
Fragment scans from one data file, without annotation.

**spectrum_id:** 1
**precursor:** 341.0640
# m/z (Th)	relative abundance
301.071	100.0

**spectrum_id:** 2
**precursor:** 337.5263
# m/z (Th)	relative abundance
325.520	100.0

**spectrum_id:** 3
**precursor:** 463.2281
# m/z (Th)	relative abundance
293.689	11.5
341.215	100.0

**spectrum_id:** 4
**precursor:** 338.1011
# m/z (Th)	relative abundance
209.544	56.0
261.077	100.0

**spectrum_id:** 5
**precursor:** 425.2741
# m/z (Th)	relative abundance
252.663	100.0

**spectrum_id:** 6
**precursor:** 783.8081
# m/z (Th)	relative abundance
396.399	100.0

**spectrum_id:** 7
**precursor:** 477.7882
# m/z (Th)	relative abundance
235.671	100.0

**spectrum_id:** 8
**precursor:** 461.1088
# m/z (Th)	relative abundance
291.058	100.0

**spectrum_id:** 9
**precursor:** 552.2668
# m/z (Th)	relative abundance
272.178	30.4
273.160	100.0
413.719	18.8
500.268	97.6

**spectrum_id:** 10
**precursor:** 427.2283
# m/z (Th)	relative abundance
244.658	100.0

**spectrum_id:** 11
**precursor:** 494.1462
# m/z (Th)	relative abundance
287.565	53.7
477.141	100.0

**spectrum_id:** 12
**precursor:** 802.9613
# m/z (Th)	relative abundance
463.028	100.0
599.003	95.5
666.988	72.2
734.972	70.4

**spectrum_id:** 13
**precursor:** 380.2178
# m/z (Th)	relative abundance
342.240	100.0

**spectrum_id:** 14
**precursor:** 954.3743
# m/z (Th)	relative abundance
423.622	88.0
745.303	100.0

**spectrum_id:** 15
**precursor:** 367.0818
# m/z (Th)	relative abundance
325.071	100.0

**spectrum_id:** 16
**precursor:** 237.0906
# m/z (Th)	relative abundance
209.128	100.0

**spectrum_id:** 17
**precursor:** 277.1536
# m/z (Th)	relative abundance
262.102	100.0

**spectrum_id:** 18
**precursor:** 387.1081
# m/z (Th)	relative abundance
312.592	100.0
333.105	38.4

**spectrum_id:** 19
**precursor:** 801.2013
# m/z (Th)	relative abundance
696.665	100.0

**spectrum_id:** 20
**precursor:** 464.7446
# m/z (Th)	relative abundance
207.640	30.5
221.647	10.3
368.191	100.0

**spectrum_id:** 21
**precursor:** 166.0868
# m/z (Th)	relative abundance
134.061	100.0

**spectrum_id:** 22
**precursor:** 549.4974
# m/z (Th)	relative abundance
548.827	100.0

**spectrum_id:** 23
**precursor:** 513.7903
# m/z (Th)	relative abundance
274.164	100.0

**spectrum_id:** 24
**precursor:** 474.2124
# m/z (Th)	relative abundance
322.177	100.0

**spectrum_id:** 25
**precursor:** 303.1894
# m/z (Th)	relative abundance
266.165	100.0

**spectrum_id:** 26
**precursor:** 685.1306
# m/z (Th)	relative abundance
349.552	100.0

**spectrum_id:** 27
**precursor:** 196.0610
# m/z (Th)	relative abundance
183.066	100.0

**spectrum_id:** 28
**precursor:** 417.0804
# m/z (Th)	relative abundance
291.058	100.0

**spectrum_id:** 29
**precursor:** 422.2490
# m/z (Th)	relative abundance
202.624	100.0
348.177	71.2

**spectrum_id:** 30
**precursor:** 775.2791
# m/z (Th)	relative abundance
548.748	100.0

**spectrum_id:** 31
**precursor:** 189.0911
# m/z (Th)	relative abundance
157.538	100.0
186.039	61.0

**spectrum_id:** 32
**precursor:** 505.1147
# m/z (Th)	relative abundance
253.056	1.4
466.088	100.0
484.601	24.7

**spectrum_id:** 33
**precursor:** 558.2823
# m/z (Th)	relative abundance
235.671	100.0

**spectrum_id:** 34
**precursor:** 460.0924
# m/z (Th)	relative abundance
299.083	100.0

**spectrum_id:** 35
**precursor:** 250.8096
# m/z (Th)	relative abundance
144.442	100.0

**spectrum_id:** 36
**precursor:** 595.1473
# m/z (Th)	relative abundance
133.061	100.0
155.044	45.2
191.018	85.3

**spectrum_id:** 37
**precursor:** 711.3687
# m/z (Th)	relative abundance
343.706	100.0

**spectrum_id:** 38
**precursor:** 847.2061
# m/z (Th)	relative abundance
279.095	100.0

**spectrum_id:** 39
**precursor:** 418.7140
# m/z (Th)	relative abundance
346.689	100.0
414.562	24.6

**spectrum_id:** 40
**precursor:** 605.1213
# m/z (Th)	relative abundance
321.042	100.0
399.071	31.0

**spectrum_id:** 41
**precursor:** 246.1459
# m/z (Th)	relative abundance
121.603	100.0

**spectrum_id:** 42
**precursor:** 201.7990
# m/z (Th)	relative abundance
153.777	100.0

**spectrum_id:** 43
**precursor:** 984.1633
# m/z (Th)	relative abundance
115.054	1.5
139.055	2.8
165.070	15.1
180.046	100.0
221.049	2.3
908.193	80.2

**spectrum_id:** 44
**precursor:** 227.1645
# m/z (Th)	relative abundance
183.091	100.0

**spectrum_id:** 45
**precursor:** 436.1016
# m/z (Th)	relative abundance
279.059	24.9
393.082	100.0

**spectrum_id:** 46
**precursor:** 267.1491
# m/z (Th)	relative abundance
121.603	54.4
180.135	100.0

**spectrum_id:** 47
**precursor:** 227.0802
# m/z (Th)	relative abundance
154.038	49.5
174.548	100.0

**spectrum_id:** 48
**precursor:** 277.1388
# m/z (Th)	relative abundance
188.072	100.0

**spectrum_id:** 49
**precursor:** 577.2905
# m/z (Th)	relative abundance
523.256	100.0

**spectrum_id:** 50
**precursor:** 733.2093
# m/z (Th)	relative abundance
227.103	100.0

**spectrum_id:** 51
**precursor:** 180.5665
# m/z (Th)	relative abundance
139.538	100.0

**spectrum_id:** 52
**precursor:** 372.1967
# m/z (Th)	relative abundance
303.674	8.8
309.672	25.9
348.178	100.0

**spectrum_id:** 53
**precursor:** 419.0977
# m/z (Th)	relative abundance
270.053	100.0

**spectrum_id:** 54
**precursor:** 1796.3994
# m/z (Th)	relative abundance
175.040	2.2
178.078	20.4
189.070	32.7
192.066	3.9
235.062	4.8
327.086	6.5
409.092	10.6
1350.349	15.2
1574.350	100.0

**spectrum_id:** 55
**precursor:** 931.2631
# m/z (Th)	relative abundance
542.145	100.0

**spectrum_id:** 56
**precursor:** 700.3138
# m/z (Th)	relative abundance
636.300	100.0

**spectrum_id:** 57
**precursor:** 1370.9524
# m/z (Th)	relative abundance
1331.906	1.8
1347.879	100.0

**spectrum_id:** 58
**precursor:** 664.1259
# m/z (Th)	relative abundance
355.082	1.3
400.080	100.0
461.580	3.9

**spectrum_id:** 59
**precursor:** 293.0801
# m/z (Th)	relative abundance
154.074	24.5
277.052	100.0

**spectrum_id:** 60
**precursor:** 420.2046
# m/z (Th)	relative abundance
115.055	2.5
118.066	8.4
130.066	1.0
142.066	1.0
146.061	9.4
188.109	1.2
205.098	100.0

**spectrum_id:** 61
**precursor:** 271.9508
# m/z (Th)	relative abundance
67.988	10.3
203.963	100.0

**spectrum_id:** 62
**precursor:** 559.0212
# m/z (Th)	relative abundance
287.071	60.4
491.034	100.0

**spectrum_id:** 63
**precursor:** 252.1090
# m/z (Th)	relative abundance
180.064	100.0

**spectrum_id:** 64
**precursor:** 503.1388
# m/z (Th)	relative abundance
305.103	100.0

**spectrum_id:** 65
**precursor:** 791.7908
# m/z (Th)	relative abundance
533.187	21.4
780.299	100.0

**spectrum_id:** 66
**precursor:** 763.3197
# m/z (Th)	relative abundance
400.391	100.0

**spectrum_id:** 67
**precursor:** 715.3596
# m/z (Th)	relative abundance
334.180	100.0

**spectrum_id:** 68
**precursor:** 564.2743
# m/z (Th)	relative abundance
116.071	1.4
197.129	1.2
229.155	100.0
405.205	5.1

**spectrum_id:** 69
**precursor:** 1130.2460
# m/z (Th)	relative abundance
295.061	1.3
341.066	1.4
365.066	1.0
427.103	1.2
444.106	100.0

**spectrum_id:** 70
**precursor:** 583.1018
# m/z (Th)	relative abundance
262.055	11.5
275.064	2.1
284.069	100.0
526.103	3.0
532.119	3.5

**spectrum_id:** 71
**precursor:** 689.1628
# m/z (Th)	relative abundance
385.092	3.0
403.102	2.7
446.122	100.0
466.102	11.6

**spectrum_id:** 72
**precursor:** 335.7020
# m/z (Th)	relative abundance
245.187	100.0

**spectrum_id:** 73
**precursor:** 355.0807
# m/z (Th)	relative abundance
270.052	100.0

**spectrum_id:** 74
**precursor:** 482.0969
# m/z (Th)	relative abundance
383.077	3.4
401.087	100.0
419.098	9.9
445.113	10.7

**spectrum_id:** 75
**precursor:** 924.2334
# m/z (Th)	relative abundance
230.047	100.0
889.221	81.3

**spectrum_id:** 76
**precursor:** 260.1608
# m/z (Th)	relative abundance
91.055	2.7
119.049	3.4
136.073	35.1
165.056	23.4
182.082	100.0

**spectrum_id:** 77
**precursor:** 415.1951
# m/z (Th)	relative abundance
225.645	100.0

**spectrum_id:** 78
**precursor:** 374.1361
# m/z (Th)	relative abundance
104.053	3.0
150.059	100.0
175.110	7.0
187.108	10.1
195.124	7.0
252.159	5.1
291.141	4.7
297.109	4.8
302.138	4.1
307.084	6.6
310.177	10.7
330.061	10.0
341.102	10.8
346.056	14.7

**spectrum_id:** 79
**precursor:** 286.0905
# m/z (Th)	relative abundance
201.594	100.0
243.109	3.9

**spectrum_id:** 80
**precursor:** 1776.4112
# m/z (Th)	relative abundance
309.077	1.3
845.192	23.1
1332.316	100.0
1352.301	11.3
1387.246	1.5

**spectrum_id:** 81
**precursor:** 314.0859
# m/z (Th)	relative abundance
129.043	100.0

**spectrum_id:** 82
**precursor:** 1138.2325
# m/z (Th)	relative abundance
917.182	100.0

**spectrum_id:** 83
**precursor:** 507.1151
# m/z (Th)	relative abundance
218.538	100.0

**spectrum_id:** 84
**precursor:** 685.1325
# m/z (Th)	relative abundance
440.574	100.0

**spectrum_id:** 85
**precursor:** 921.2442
# m/z (Th)	relative abundance
415.102	100.0

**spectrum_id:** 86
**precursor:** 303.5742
# m/z (Th)	relative abundance
240.530	3.1
261.047	100.0

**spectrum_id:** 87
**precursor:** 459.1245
# m/z (Th)	relative abundance
442.572	100.0

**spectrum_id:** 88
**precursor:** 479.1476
# m/z (Th)	relative abundance
346.605	100.0

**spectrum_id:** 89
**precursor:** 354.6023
# m/z (Th)	relative abundance
265.073	100.0
273.069	58.0

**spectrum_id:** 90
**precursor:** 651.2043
# m/z (Th)	relative abundance
227.071	1.4
289.108	100.0
306.112	22.6
326.091	4.5
334.089	4.3
487.144	2.3

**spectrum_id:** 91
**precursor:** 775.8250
# m/z (Th)	relative abundance
510.884	2.2
515.549	22.2
520.874	4.5
745.846	3.6
752.836	100.0
